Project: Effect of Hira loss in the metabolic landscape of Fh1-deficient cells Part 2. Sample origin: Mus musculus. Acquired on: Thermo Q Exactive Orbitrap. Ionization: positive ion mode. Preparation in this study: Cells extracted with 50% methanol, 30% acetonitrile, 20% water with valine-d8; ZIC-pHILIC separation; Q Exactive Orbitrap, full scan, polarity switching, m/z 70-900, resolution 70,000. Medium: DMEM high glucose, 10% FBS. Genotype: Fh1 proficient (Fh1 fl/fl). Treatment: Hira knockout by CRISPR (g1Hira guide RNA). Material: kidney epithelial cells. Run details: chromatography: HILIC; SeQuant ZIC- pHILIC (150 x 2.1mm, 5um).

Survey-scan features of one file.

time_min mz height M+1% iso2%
0.60 171.113 6.4e6 - -
0.81 171.113 7.0e6 - -
1.05 171.113 6.5e6 - -
1.15 790.562 3.6e6 49 -
1.17 762.530 3.0e6 46 -
1.17 788.545 2.4e6 52 -
1.17 838.559 1.6e6 45 -
1.17 814.561 1.5e6 61 -
1.19 820.618 2.0e6 - -
1.19 760.512 1.4e6 60 -
1.19 836.545 1.3e6 57 -
1.21 806.570 1.0e7 50 -
1.21 834.601 6.8e6 55 -
1.21 796.620 6.6e6 - -
1.21 814.631 6.4e6 44 22
1.21 750.543 5.2e6 48 -
1.21 724.528 4.8e6 43 -
1.21 766.574 4.7e6 66 -
1.21 836.616 4.4e6 55 -
1.21 674.463 4.3e6 47 -
1.21 748.527 3.6e6 54 -
1.21 702.508 2.9e6 41 -
1.21 838.631 2.7e6 39 -
1.21 726.543 2.7e6 46 -
1.21 766.536 2.7e6 55 -
1.21 754.574 2.3e6 41 -
1.21 740.523 2.1e6 42 -
1.21 804.555 1.5e6 66 -
1.21 740.559 1.4e6 47 -
1.21 819.607 1.4e6 - -
1.21 800.652 1.3e6 50 -
1.21 778.574 1.3e6 59 -
1.21 722.511 1.3e6 54 -
1.23 786.601 8.9e7 49 -
1.23 784.585 3.9e7 47 -
1.23 782.570 2.6e7 49 -
1.23 810.601 2.2e7 53 -
1.23 756.554 2.0e7 54 -
1.23 808.585 1.8e7 47 -
1.23 812.616 1.5e7 51 -
